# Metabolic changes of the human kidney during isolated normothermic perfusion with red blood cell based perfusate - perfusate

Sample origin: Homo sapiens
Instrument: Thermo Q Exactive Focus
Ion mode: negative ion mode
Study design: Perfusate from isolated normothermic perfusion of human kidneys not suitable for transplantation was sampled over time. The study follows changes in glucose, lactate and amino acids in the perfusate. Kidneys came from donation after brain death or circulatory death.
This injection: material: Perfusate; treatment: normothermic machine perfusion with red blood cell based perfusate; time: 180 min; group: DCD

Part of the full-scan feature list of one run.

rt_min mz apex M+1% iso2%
0.31 360.742 2.6e5 - -
0.31 356.744 2.5e5 17 70
0.31 359.743 2.4e5 - -
0.31 397.107 2.3e5 - -
0.31 258.818 2.2e5 - -
0.31 243.066 2.1e5 - -
0.31 264.820 2.1e5 - -
0.31 289.086 2.1e5 - -
0.31 200.850 2.1e5 - -
0.31 138.019 2.0e5 - -
0.31 381.112 2.0e5 - -
0.31 259.864 2.0e5 - -
0.31 174.015 1.9e5 - -
0.31 361.743 1.8e5 - -
0.31 460.668 1.8e5 - -
0.31 459.669 1.7e5 - -
0.31 227.071 1.5e5 - -
0.31 456.670 1.5e5 46 65
0.31 300.979 1.4e5 - -
0.31 239.059 1.3e5 - -
0.31 149.060 1.2e5 - -
0.31 337.905 1.2e5 - -
0.31 597.556 1.2e5 50 -
0.31 165.040 9.6e4 - -
0.31 261.838 9.4e4 - -
0.31 197.856 9.3e4 - -
0.31 660.518 9.1e4 38 74
0.31 200.858 9.1e4 - -
0.31 183.004 8.9e4 - -
0.31 177.055 8.9e4 - -
0.31 242.220 8.9e4 - -
0.31 563.593 8.3e4 47 -
0.31 140.932 8.0e4 - -
0.31 297.781 7.9e4 - -
0.31 113.926 7.8e4 - -
0.31 561.594 7.8e4 - -
0.31 225.853 7.3e4 - -
0.31 242.849 7.2e4 - -
0.31 442.700 7.0e4 - -
0.31 150.056 6.7e4 - -
0.31 179.035 6.0e4 - -
0.31 264.968 5.3e4 - -
0.31 211.076 5.1e4 - -
0.31 436.691 4.9e4 - -
0.31 297.243 4.8e4 - -
0.31 315.770 4.7e4 - -
0.31 585.853 3.9e4 - -
0.31 181.014 3.5e4 - -
0.32 249.970 2.7e5 - -
0.32 203.904 2.7e5 - -
0.32 600.551 2.6e5 47 26
0.32 200.903 2.6e5 - -
0.32 338.760 2.4e5 38 -
0.32 398.706 2.4e5 - -
0.32 334.744 2.4e5 29 43
0.32 415.695 2.1e5 - -
0.32 438.686 2.0e5 - -
0.32 338.837 1.7e5 21 -
0.32 697.480 1.7e5 57 -
0.32 312.789 1.6e5 - -
0.32 219.175 1.6e5 19 -
0.32 138.890 1.5e5 - -
0.32 215.846 1.5e5 - -
0.32 108.423 1.4e5 - -
0.32 614.559 1.3e5 - -
0.32 412.715 1.3e5 - -
0.32 257.846 1.3e5 - -
0.32 238.815 1.2e5 - -
0.32 461.668 1.2e5 - -
0.32 562.593 1.1e5 - -
0.32 125.900 1.1e5 - -
0.32 439.685 1.0e5 - -
0.32 560.594 9.0e4 - -
0.32 258.864 8.9e4 - -
0.32 175.124 8.6e4 - -
0.32 346.992 8.2e4 - -
0.32 254.851 8.0e4 - -
0.32 186.925 8.0e4 - -
0.32 538.611 8.0e4 - -
0.32 100.933 7.8e4 - -
0.32 642.550 7.7e4 - -
0.32 141.923 7.7e4 - -
0.32 539.611 7.3e4 - -
0.32 142.924 7.3e4 - -
0.32 85.029 6.7e4 - -
0.32 659.518 5.7e4 - -
0.32 559.594 5.6e4 - -
0.32 638.535 5.3e4 - -
0.32 320.775 5.2e4 - -
0.32 106.926 4.5e4 - -
0.32 311.295 4.1e4 - -
0.32 166.914 3.9e4 - -
0.32 512.640 3.5e4 - -
0.32 556.595 3.2e4 - -
0.32 154.942 3.2e4 - -
0.33 81.046 1.5e5 - -
0.33 161.108 1.3e5 - -
0.33 315.253 6.4e4 - -
0.33 145.050 4.2e4 - -
0.33 603.862 4.1e4 - -
0.33 100.926 3.6e4 - -
0.33 147.946 8.0e4 - -
0.33 187.051 7.6e4 - -
0.33 127.897 4.9e4 - -
0.33 195.114 4.5e4 - -
0.34 392.761 6.6e4 - -
0.34 198.931 1.2e5 - -
0.34 520.677 3.7e4 - -
0.35 116.893 1.2e5 - -
0.35 233.825 6.2e4 - -
0.35 150.111 5.9e4 - -
0.35 138.896 2.9e4 - -
0.35 209.129 5.5e4 - -
0.36 395.756 1.6e5 - -
0.36 183.096 8.2e4 - -
0.36 416.815 7.0e4 - -
0.36 215.074 3.6e4 - -
0.37 116.963 1.2e5 - -
0.37 189.139 1.1e5 - -
0.37 138.910 8.1e4 - -
0.37 357.863 4.2e4 - -
0.37 476.670 3.1e4 - -
0.37 396.753 5.9e4 - -
0.37 123.988 4.9e4 - -
0.37 215.138 4.5e4 - -
0.37 122.024 4.1e4 - -
0.37 281.983 3.5e4 - -
0.37 112.001 3.0e4 - -
0.38 293.836 3.1e4 - -
0.38 152.035 7.0e4 - -
0.38 151.043 3.7e4 - -
0.38 162.934 3.0e4 - -
0.38 111.008 2.9e4 - -
0.39 156.921 1.4e5 - -
0.39 238.912 1.0e5 - -
0.39 76.970 6.0e4 - -
0.39 162.931 5.6e4 - -
0.40 297.828 3.1e4 - -
0.41 292.836 2.1e5 - -
0.41 158.956 8.7e4 - -
0.41 194.093 6.4e4 - -
0.43 340.795 1.9e5 - -
0.44 87.045 1.9e5 - -
0.44 174.887 4.9e4 - -
0.46 338.794 1.4e5 - -
0.46 221.874 6.1e4 - -
0.49 210.088 1.5e5 - -
0.49 316.889 1.3e5 25 15
0.49 156.998 1.2e5 - -
0.49 334.797 1.1e5 - -
0.49 336.795 7.8e4 - -
0.49 394.867 6.6e4 - -
0.49 315.893 4.0e4 - -
0.49 264.944 3.7e4 - -
0.49 223.872 3.6e4 - -
0.49 341.795 3.6e4 - -
0.50 337.796 1.3e5 - -
0.50 339.795 8.9e4 - -
0.50 342.798 8.1e4 - -
0.50 194.856 6.6e4 - -
0.50 167.057 2.8e4 - -
0.50 125.900 4.3e4 - -
0.53 96.977 5.4e4 - -
0.56 196.853 6.0e4 - -
0.56 162.982 5.4e4 - -
0.56 143.915 4.9e4 - -
0.56 234.872 1.2e5 - -
0.56 244.897 3.8e4 - -
0.59 157.006 4.6e4 - -
0.59 125.900 4.3e4 - -
0.60 238.870 1.3e5 - -
0.60 237.871 1.3e5 - -
0.60 239.871 7.5e4 - -
0.61 142.996 2.9e4 - -
0.62 95.980 7.5e4 - -
0.62 236.870 7.7e4 - -
0.65 242.872 7.8e4 - -
0.68 125.900 4.0e4 - -
0.71 192.911 1.3e5 - -
0.71 169.834 1.2e5 - -
0.72 240.870 1.8e5 - -
0.72 167.836 1.1e5 - -
0.72 171.831 7.2e4 - -
0.72 272.883 4.7e4 - -
0.73 196.903 1.1e5 - -
0.83 120.035 6.5e4 - -
0.87 134.973 8.7e4 - -
0.90 172.958 2.6e5 - -
0.94 83.033 1.0e5 - -
0.94 98.967 4.8e4 - -
0.94 196.910 3.1e4 - -
0.95 96.986 8.6e4 - -
0.97 371.055 3.5e4 - -
1.02 178.962 3.2e4 - -
1.02 173.957 3.0e4 - -
1.03 433.140 4.5e4 - -
1.04 100.985 5.3e4 - -
1.04 157.976 3.2e4 - -
1.05 217.878 3.5e4 - -
1.05 125.900 3.3e4 - -
